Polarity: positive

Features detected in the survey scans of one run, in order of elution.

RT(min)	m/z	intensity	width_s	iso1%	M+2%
18.04	443.776	3.2e1	6	-	-
18.04	328.855	3.2e1	4	-	-
18.04	416.802	2.8e1	6	-	-
18.04	523.694	2.8e1	14	-	-
18.04	474.700	2.6e1	14	-	-
18.04	546.661	2.6e1	8	-	-
18.04	274.871	2.3e1	9	-	-
18.04	297.887	2.0e1	11	-	-
18.04	656.606	1.7e1	8	-	-
18.06	329.854	2.6e1	10	-	-
18.06	440.770	2.4e1	6	-	-
18.06	294.880	1.8e1	12	-	-
18.06	716.571	1.5e1	12	-	-
18.06	666.584	1.3e1	10	-	-
18.06	831.470	9.5e0	13	-	-
18.07	445.774	2.9e1	9	-	-
18.07	513.697	1.8e1	9	-	-
18.07	663.605	1.5e1	7	-	-
18.07	703.570	1.4e1	8	-	-
18.07	573.658	1.4e1	8	-	-
18.07	718.550	1.1e1	8	-	-
18.07	690.574	9.1e0	12	-	-
18.09	517.694	2.1e1	12	-	-
18.09	681.586	1.6e1	13	-	-
18.09	804.471	9.1e0	9	-	-
18.11	442.778	2.8e1	16	-	-
18.11	449.781	2.8e1	10	-	-
18.11	402.763	2.5e1	12	-	-
18.11	520.702	2.0e1	10	-	-
18.11	400.756	2.0e1	12	-	-
18.11	272.876	1.9e1	12	-	-
18.11	201.012	1.3e1	11	-	-
18.11	492.708	9.1e0	5	-	-
18.13	407.756	2.2e1	5	-	-
18.13	163.947	2.0e1	14	-	-
18.13	658.604	1.3e1	7	-	-
18.14	441.781	2.9e1	11	-	-
18.14	444.781	2.9e1	6	-	-
18.14	288.828	2.0e1	13	-	-
18.14	762.521	1.3e1	9	-	-
18.14	382.849	1.3e1	7	-	-
18.16	126.972	1.8e1	10	-	-
18.18	769.525	7.1e0	6	-	-
18.19	326.862	1.8e1	11	-	-
18.19	384.854	1.6e1	7	-	-
18.19	440.757	1.6e1	8	-	-
18.19	550.658	1.3e1	13	-	-
18.21	451.790	1.5e1	10	-	-
18.21	659.609	1.1e1	10	-	-
18.21	377.850	1.0e1	8	-	-
18.21	690.574	9.1e0	12	-	-
18.23	155.005	1.5e1	5	-	-
18.23	711.571	8.1e0	8	-	-
18.23	155.974	8.1e0	6	-	-
18.24	444.767	1.9e1	9	-	-
18.24	544.671	1.8e1	5	-	-
18.24	276.864	8.7e0	8	-	-
18.28	454.785	1.2e1	4	-	-
18.28	438.764	1.1e1	7	-	-
18.30	117.967	3.1e1	10	-	-
18.30	599.649	8.1e0	8	-	-
18.30	676.623	6.1e0	6	-	-
18.31	386.855	1.4e1	7	-	-
18.31	163.942	9.1e0	8	-	-
18.33	297.095	1.4e1	13	-	-
18.33	291.900	8.8e0	13	-	-
18.33	572.663	7.1e0	11	-	-
18.36	633.665	9.1e0	10	-	-
18.38	687.583	7.1e0	9	-	-
18.40	403.755	1.8e1	22	-	-
18.40	442.767	1.2e1	8	-	-
18.40	260.885	9.1e0	10	-	-
18.40	433.752	8.1e0	9	-	-
18.40	195.924	7.9e0	7	-	-
18.41	130.972	3.0e1	17	-	-
18.41	142.969	2.8e1	12	-	-
18.41	445.764	1.8e1	7	-	-
18.41	124.962	1.7e1	8	-	-
18.41	144.969	1.6e1	15	-	-
18.41	410.794	1.4e1	6	-	-
18.41	542.663	8.1e0	10	-	-
18.41	146.066	8.1e0	8	-	-
18.43	137.969	2.1e1	40	-	-
18.43	440.774	1.4e1	11	-	-
18.45	300.871	1.7e1	10	-	-
18.45	385.845	1.3e1	11	-	-
18.45	281.061	9.1e0	12	-	-
18.45	133.975	7.1e0	13	-	-
18.47	138.984	1.9e1	13	-	-
18.47	546.676	1.1e1	8	-	-
18.47	383.849	1.0e1	16	-	-
18.47	450.768	8.1e0	13	-	-
18.47	260.834	7.1e0	7	-	-
18.47	135.971	6.3e0	11	-	-
18.47	293.833	5.2e0	9	-	-
18.48	644.610	6.1e0	6	-	-
18.48	429.757	4.1e0	11	-	-
18.52	272.883	1.1e1	6	-	-
18.53	124.959	1.1e1	15	-	-
18.53	258.882	1.1e1	8	-	-
